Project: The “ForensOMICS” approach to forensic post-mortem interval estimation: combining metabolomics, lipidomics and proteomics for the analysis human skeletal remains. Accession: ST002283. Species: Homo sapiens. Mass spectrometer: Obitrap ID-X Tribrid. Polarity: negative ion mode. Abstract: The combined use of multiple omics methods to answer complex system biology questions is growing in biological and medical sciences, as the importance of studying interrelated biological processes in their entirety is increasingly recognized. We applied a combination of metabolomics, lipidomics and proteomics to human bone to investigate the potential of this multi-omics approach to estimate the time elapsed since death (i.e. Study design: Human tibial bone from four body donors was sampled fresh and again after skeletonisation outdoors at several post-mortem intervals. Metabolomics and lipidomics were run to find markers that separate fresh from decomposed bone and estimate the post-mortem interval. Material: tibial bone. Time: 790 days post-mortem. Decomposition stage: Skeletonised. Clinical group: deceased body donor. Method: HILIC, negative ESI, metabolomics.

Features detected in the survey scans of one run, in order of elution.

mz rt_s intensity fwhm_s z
598.503 406 4.7e4 5 1
666.459 406 4.5e4 3 1
762.582 406 3.3e4 6 -
596.487 406 2.4e4 5 -
776.599 406 2.8e4 6 -
620.453 406 2.8e4 5 1
1053.926 406 2.5e4 3 1
582.819 407 2.6e4 44 -
585.488 407 2.4e4 6 -
611.381 407 2.2e4 17 -
508.470 407 2.9e4 5 -
734.532 408 9.5e4 4 1
761.579 408 7.0e4 6 -
828.573 408 5.1e4 5 1
633.504 408 4.7e4 5 -
955.815 408 2.6e4 3 1
606.484 408 9.2e4 5 1
517.298 408 7.9e4 35 -
584.487 408 5.4e4 4 -
684.338 408 5.0e4 20 -
741.466 408 3.2e4 9 -
730.491 408 3.0e4 4 -
879.538 408 2.7e4 5 -
684.501 408 2.4e4 6 -
676.489 408 2.3e4 6 -
579.497 408 2.2e4 4 -
885.553 409 8.5e4 6 1
674.482 409 5.6e4 9 -
953.539 409 4.9e4 6 -
812.547 409 4.8e4 5 1
582.479 409 3.3e4 8 -
1021.527 409 2.9e4 7 -
377.294 409 2.4e4 9 -
1015.509 409 2.4e4 5 -
766.544 410 6.0e4 6 -
577.444 410 3.4e4 5 1
880.538 410 3.0e4 4 1
1193.787 410 2.9e4 5 -
939.782 410 2.2e4 5 -
665.429 410 3.2e4 6 -
689.553 410 3.0e4 5 -
739.549 410 3.0e4 5 -
801.404 410 2.6e4 8 -
875.523 410 2.6e4 3 -
807.537 410 2.3e4 5 -
619.503 411 9.5e4 6 -
981.830 411 4.9e4 6 1
867.744 411 4.8e4 6 1
797.397 411 3.2e4 16 -
720.519 411 3.0e4 6 -
819.573 411 2.9e4 6 -
954.543 411 2.6e4 5 -
603.458 411 6.2e4 6 1
671.446 411 4.5e4 6 1
593.469 411 3.2e4 6 1
646.470 411 2.6e4 6 -
834.608 411 2.4e4 5 -
698.410 411 2.2e4 9 -
767.548 412 2.5e4 8 -
614.413 413 5.2e4 5 1
624.518 413 2.7e4 5 -
620.506 413 5.1e4 5 -
692.475 413 3.7e4 5 1
491.249 413 3.2e4 24 -
799.426 413 2.9e4 2 -
534.485 413 2.8e4 7 -
940.786 413 2.5e4 5 -
732.329 413 2.1e4 14 -
563.429 414 7.2e4 5 1
767.482 414 3.6e4 11 -
714.505 414 2.7e4 6 -
641.451 414 2.5e4 5 -
706.596 414 2.5e4 12 -
629.416 415 5.0e4 5 1
753.421 415 3.6e4 6 1
656.435 415 3.2e4 5 -
707.433 415 2.6e4 5 -
1139.226 417 8.7e4 4 1
1093.236 417 4.3e4 4 1
798.571 417 2.6e4 3 -
651.555 417 2.7e4 6 1
514.831 417 2.6e4 7 -
1064.261 417 2.2e4 3 -
829.566 418 9.1e4 6 1
544.447 418 2.3e4 6 -
635.462 418 9.7e4 5 1
608.443 418 9.2e4 6 1
897.553 418 4.3e4 6 1
409.289 418 2.6e4 7 -
519.406 418 2.5e4 7 -
379.920 419 2.2e4 41 -
686.458 419 2.3e4 5 -
629.473 421 7.5e4 6 1
1008.849 421 4.0e4 7 1
845.414 421 4.0e4 10 1
691.444 421 3.3e4 6 -
832.565 421 2.8e4 6 -
919.549 421 2.7e4 5 -
840.470 421 2.6e4 10 -
886.460 421 2.5e4 33 -
827.418 421 2.2e4 4 -
697.461 421 4.8e4 5 -
746.538 421 2.1e4 5 -
893.760 422 4.6e4 12 1
702.505 422 3.5e4 9 1
919.597 422 3.4e4 12 -
860.623 422 2.9e4 5 -
799.426 422 2.9e4 8 -
965.800 422 2.7e4 5 -
764.453 422 2.6e4 29 -
887.461 422 2.6e4 9 -
765.450 422 2.5e4 4 -
581.475 422 2.4e4 7 -
755.351 422 3.2e4 13 -
377.294 422 2.3e4 4 -
439.282 423 8.6e4 37 1
722.406 423 2.9e4 36 -
698.465 423 2.4e4 8 -
751.407 423 3.1e4 10 -
775.594 423 2.3e4 9 -
874.610 423 2.3e4 25 -
730.327 424 5.8e4 9 -
622.459 424 4.6e4 6 -
649.478 424 4.0e4 5 -
720.485 424 2.5e4 5 -
726.384 424 9.9e4 13 1
439.352 424 5.1e4 13 -
452.311 424 3.6e4 21 -
583.213 424 3.2e4 21 -
569.496 424 3.2e4 6 -
601.477 424 3.0e4 5 -
1175.266 424 2.8e4 5 1
635.502 424 2.7e4 5 -
602.472 424 2.7e4 3 -
520.391 424 2.7e4 20 -
489.285 424 2.4e4 14 -
612.514 424 2.2e4 6 -
713.569 424 2.2e4 5 -
683.311 425 3.5e4 6 -
704.809 425 2.2e4 13 -
568.492 426 8.8e4 6 -
600.474 426 7.1e4 6 -
623.498 426 6.7e4 7 1
611.505 426 6.1e4 5 -
697.408 426 5.3e4 10 -
676.391 426 5.3e4 18 -
612.388 426 3.9e4 11 -
627.493 426 3.8e4 7 -
491.315 426 3.6e4 7 -
637.322 426 3.4e4 16 -
1177.264 426 2.9e4 5 -
730.824 426 2.2e4 6 -
468.895 426 2.1e4 16 -
546.464 427 1.1e5 5 1
596.479 427 1.0e5 7 -
534.282 427 6.8e4 6 -
643.549 427 6.4e4 5 1
656.883 427 5.7e4 26 -
625.448 427 3.0e4 8 -
608.345 427 2.8e4 10 -
718.793 427 2.6e4 8 -
586.485 427 2.3e4 5 -
633.521 427 2.3e4 3 -
709.528 427 2.2e4 5 -
432.863 427 2.1e4 20 -
573.482 427 7.4e4 4 1
588.835 427 5.3e4 20 -
616.456 427 4.4e4 5 1
377.243 427 3.7e4 158 -
397.087 427 3.0e4 6 -
792.795 427 2.6e4 23 -
686.834 427 2.4e4 25 -
390.874 427 2.3e4 7 -
583.322 427 2.2e4 5 -
431.191 428 4.4e4 6 -
840.563 428 4.3e4 9 -
616.504 428 4.1e4 5 -
586.324 428 4.0e4 6 -
404.290 428 3.9e4 19 -
656.822 428 3.9e4 12 -
724.807 428 3.7e4 6 -
471.280 428 3.3e4 5 -
718.363 428 3.2e4 10 -
594.852 428 3.1e4 6 -
790.403 428 2.8e4 17 -
808.623 428 2.7e4 12 -
636.823 428 2.6e4 25 -
500.850 428 2.6e4 10 -
677.389 428 2.4e4 10 -
672.795 428 2.3e4 4 -
675.388 429 8.8e4 35 -
561.302 429 8.0e4 6 1
527.288 429 7.0e4 9 -
600.373 429 7.0e4 12 -
681.505 429 6.5e4 5 1
708.524 429 6.3e4 4 -
643.374 429 6.0e4 13 -
689.392 429 5.7e4 20 -
650.367 429 5.3e4 83 -
485.272 429 5.3e4 3 -
